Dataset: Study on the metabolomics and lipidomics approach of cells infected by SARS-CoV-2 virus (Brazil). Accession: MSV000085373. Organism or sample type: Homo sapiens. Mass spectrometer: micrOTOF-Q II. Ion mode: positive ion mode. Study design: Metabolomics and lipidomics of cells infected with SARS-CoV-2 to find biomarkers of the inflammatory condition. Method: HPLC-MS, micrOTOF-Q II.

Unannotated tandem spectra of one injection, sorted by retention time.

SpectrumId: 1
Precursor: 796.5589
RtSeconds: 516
mzs: [786.5536, 781.5544, 738.4314, 737.4855, 662.0405, 656.7760, 549.9887, 495.4305, 454.1920, 125.0048]
intensities: [1.00, 0.89, 0.67, 0.81, 0.83, 0.67, 0.67, 0.74, 0.65, 1.00]

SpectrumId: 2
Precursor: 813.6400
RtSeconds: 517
mzs: [806.5712, 798.9189, 780.5431, 777.2421, 762.1224, 758.5518, 666.4085, 662.0704, 504.3313, 385.2117]
intensities: [0.51, 0.56, 0.70, 0.59, 0.67, 1.00, 0.48, 0.48, 0.37, 0.56]

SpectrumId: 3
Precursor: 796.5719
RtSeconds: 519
mzs: [796.5699, 740.4634, 737.4503, 701.0689, 655.5739, 528.3363, 520.4004, 124.9913, 109.1194, 98.9846]
intensities: [1.00, 0.16, 0.15, 0.14, 0.17, 0.14, 0.13, 0.25, 0.17, 0.15]

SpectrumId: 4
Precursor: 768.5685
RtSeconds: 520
mzs: [766.5399, 760.5831, 759.5602, 758.5824, 630.5603, 629.5712, 628.5360, 627.5214, 626.5210, 625.5062]
intensities: [0.63, 0.64, 0.55, 1.00, 0.31, 0.80, 0.45, 0.27, 0.31, 0.58]

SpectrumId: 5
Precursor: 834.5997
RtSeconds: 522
mzs: [808.6307, 776.7500, 776.5032, 631.3157, 578.5020, 577.5065, 576.5251, 560.4151, 341.3493, 104.0963]
intensities: [0.25, 0.28, 0.31, 0.32, 0.26, 1.00, 0.34, 0.24, 0.26, 0.24]

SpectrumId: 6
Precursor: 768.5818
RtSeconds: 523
mzs: [768.5752, 766.5565, 760.5930, 759.5594, 758.5662, 629.5408, 627.5151, 626.5052, 184.0810, 125.0001]
intensities: [1.00, 0.23, 0.12, 0.10, 0.25, 0.23, 0.22, 0.14, 0.19, 0.22]

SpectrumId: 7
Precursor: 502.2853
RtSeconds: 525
mzs: [452.1458, 427.1129, 369.2461, 363.3020, 362.2701, 361.2741, 278.1813, 271.2397, 100.9816, 91.0470]
intensities: [0.05, 0.05, 0.07, 0.10, 0.28, 1.00, 0.08, 0.07, 0.07, 0.14]

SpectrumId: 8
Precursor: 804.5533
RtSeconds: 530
mzs: [804.5486, 787.7878, 786.6266, 781.5522, 747.5107, 545.3004, 463.1412, 426.4386, 146.9839, 95.1092]
intensities: [1.00, 0.31, 0.43, 0.35, 0.54, 0.34, 0.28, 0.28, 0.35, 0.34]

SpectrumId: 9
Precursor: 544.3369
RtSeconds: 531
mzs: [528.4123, 429.1228, 407.2420, 395.1553, 361.9657, 356.2227, 348.3071, 210.0978, 129.1491, 86.0669]
intensities: [0.58, 0.78, 0.88, 0.98, 0.70, 0.68, 0.76, 0.90, 0.66, 1.00]

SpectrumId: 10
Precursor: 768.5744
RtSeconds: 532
mzs: [766.5706, 759.5644, 732.6105, 722.4963, 629.5443, 627.5320, 625.5195, 184.0723, 163.0552, 104.1046]
intensities: [1.00, 0.25, 0.23, 0.31, 0.84, 0.66, 0.34, 0.35, 0.24, 0.24]

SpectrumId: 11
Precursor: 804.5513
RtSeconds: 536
mzs: [773.2142, 760.6232, 758.5999, 704.4910, 337.2151, 250.2316, 184.0931, 146.9864, 125.0021, 109.0980]
intensities: [0.54, 0.55, 1.00, 0.54, 0.55, 0.62, 0.56, 0.62, 0.87, 0.56]

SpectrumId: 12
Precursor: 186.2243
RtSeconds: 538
mzs: [133.9867, 133.0391, 131.1685, 130.1687, 129.1423, 128.1417, 116.9962, 115.9546, 110.0422]
intensities: [0.05, 0.07, 0.33, 1.00, 0.04, 0.27, 0.13, 0.25, 0.17]

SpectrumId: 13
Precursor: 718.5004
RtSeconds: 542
mzs: [718.4991, 716.4741, 715.5551, 685.3016, 577.5019, 575.4929, 506.3363, 497.3388, 282.0428, 124.9950]
intensities: [1.00, 0.20, 0.05, 0.02, 0.04, 0.05, 0.02, 0.02, 0.02, 0.11]

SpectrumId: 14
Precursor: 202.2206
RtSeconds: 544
mzs: [151.9671, 146.1419, 144.1684, 143.1560, 142.1619, 100.1084]
intensities: [0.05, 0.04, 0.17, 0.19, 1.00, 0.83]

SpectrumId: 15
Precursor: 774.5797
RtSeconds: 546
mzs: [774.5740, 768.5422, 715.5321, 635.5159, 548.5455, 504.3242, 503.3212, 274.0062, 184.0812, 124.9931]
intensities: [1.00, 0.12, 0.13, 0.11, 0.14, 0.13, 0.12, 0.16, 0.21, 0.27]

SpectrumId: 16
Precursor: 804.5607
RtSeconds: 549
mzs: [804.5688, 789.5580, 747.4803, 696.8817, 441.2702, 280.0321, 184.0768, 146.9774, 123.1117, 87.0507]
intensities: [1.00, 0.27, 0.37, 0.30, 0.28, 0.29, 0.40, 0.27, 0.46, 0.32]

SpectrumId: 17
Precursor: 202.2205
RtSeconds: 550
mzs: [145.1363, 142.1595, 130.1600, 101.1125, 100.1067, 96.9349, 86.0945]
intensities: [0.04, 0.94, 0.18, 0.30, 1.00, 0.10, 0.14]

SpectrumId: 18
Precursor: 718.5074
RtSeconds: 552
mzs: [718.4991, 716.4705, 715.5280, 700.5223, 440.3384, 184.0742, 124.9957, 104.1126, 98.9817, 86.0912]
intensities: [1.00, 0.21, 0.03, 0.03, 0.04, 0.11, 0.04, 0.05, 0.08, 0.03]

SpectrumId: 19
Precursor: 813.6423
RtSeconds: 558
mzs: [813.6350, 759.5546, 758.5569, 525.3619, 522.9114, 506.3509, 504.3957, 394.0678, 263.2041, 184.0802]
intensities: [1.00, 0.33, 0.46, 0.21, 0.18, 0.29, 0.16, 0.15, 0.21, 0.16]

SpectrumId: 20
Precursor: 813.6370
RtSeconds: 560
mzs: [813.6484, 806.6090, 758.7542, 758.5416, 605.2874, 502.3568, 342.2963, 337.1468, 147.0169, 104.1010]
intensities: [1.00, 0.32, 0.40, 0.90, 0.41, 0.31, 0.28, 0.29, 0.36, 0.32]

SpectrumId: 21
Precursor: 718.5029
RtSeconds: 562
mzs: [718.4979, 716.4871, 578.4886, 575.5213, 573.4647, 524.3353, 308.8629, 184.0763, 124.9965, 104.1209]
intensities: [1.00, 0.34, 0.04, 0.03, 0.02, 0.02, 0.03, 0.08, 0.07, 0.02]

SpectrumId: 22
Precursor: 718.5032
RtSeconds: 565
mzs: [718.5031, 716.4860, 715.5856, 712.0760, 578.5421, 575.5065, 292.1033, 285.0323, 184.0735, 124.9947]
intensities: [1.00, 0.34, 0.05, 0.02, 0.02, 0.04, 0.03, 0.02, 0.10, 0.07]

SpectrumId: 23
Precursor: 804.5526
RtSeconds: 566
mzs: [804.5605, 782.6551, 780.5499, 747.4753, 731.8295, 685.0905, 502.3300, 476.2052, 124.9955, 121.0830]
intensities: [1.00, 0.14, 0.31, 0.16, 0.15, 0.14, 0.14, 0.17, 0.19, 0.15]

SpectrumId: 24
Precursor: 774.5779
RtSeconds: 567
mzs: [774.5878, 760.3433, 719.4751, 718.5217, 637.5965, 634.5308, 495.2415, 385.2636, 374.8415, 104.1120]
intensities: [1.00, 0.15, 0.19, 0.19, 0.21, 0.23, 0.21, 0.54, 0.24, 0.23]

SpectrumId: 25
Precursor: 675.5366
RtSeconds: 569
mzs: [675.5281, 673.3863, 672.4396, 657.5222, 535.4241, 417.9599, 335.1345, 184.0712, 124.9973, 109.0951]
intensities: [1.00, 0.11, 0.12, 0.10, 0.16, 0.09, 0.09, 0.24, 0.70, 0.10]

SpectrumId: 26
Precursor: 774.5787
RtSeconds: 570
mzs: [754.8923, 718.5133, 569.5957, 386.2549, 364.2665, 354.2722, 296.2866, 283.9006, 184.0730, 125.0015]
intensities: [0.40, 0.41, 0.62, 0.41, 0.53, 0.37, 0.45, 0.55, 0.44, 1.00]

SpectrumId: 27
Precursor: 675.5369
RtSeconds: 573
mzs: [675.5291, 614.3346, 613.3491, 341.2934, 301.0706, 184.0797, 124.9970, 104.0977, 98.9827, 94.0618]
intensities: [1.00, 0.07, 0.08, 0.07, 0.09, 0.20, 0.37, 0.20, 0.13, 0.10]

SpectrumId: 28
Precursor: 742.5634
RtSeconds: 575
mzs: [740.4900, 605.5336, 604.5404, 603.5302, 600.4989, 599.4968, 505.9706, 184.0798, 124.9950, 91.0506]
intensities: [0.08, 0.09, 0.34, 1.00, 0.03, 0.06, 0.03, 0.08, 0.03, 0.03]

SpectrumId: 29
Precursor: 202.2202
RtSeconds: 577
mzs: [142.1570, 141.9331, 114.9443, 101.1338, 100.1095, 99.9854, 98.0904]
intensities: [0.84, 0.08, 0.14, 0.06, 1.00, 0.07, 0.15]

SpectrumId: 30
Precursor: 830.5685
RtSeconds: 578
mzs: [830.5642, 706.8612, 659.4078, 651.5761, 611.5728, 428.9856, 364.0139, 361.2780, 184.0690, 124.9986]
intensities: [0.69, 0.45, 0.43, 0.47, 0.52, 0.48, 0.53, 0.48, 1.00, 0.89]
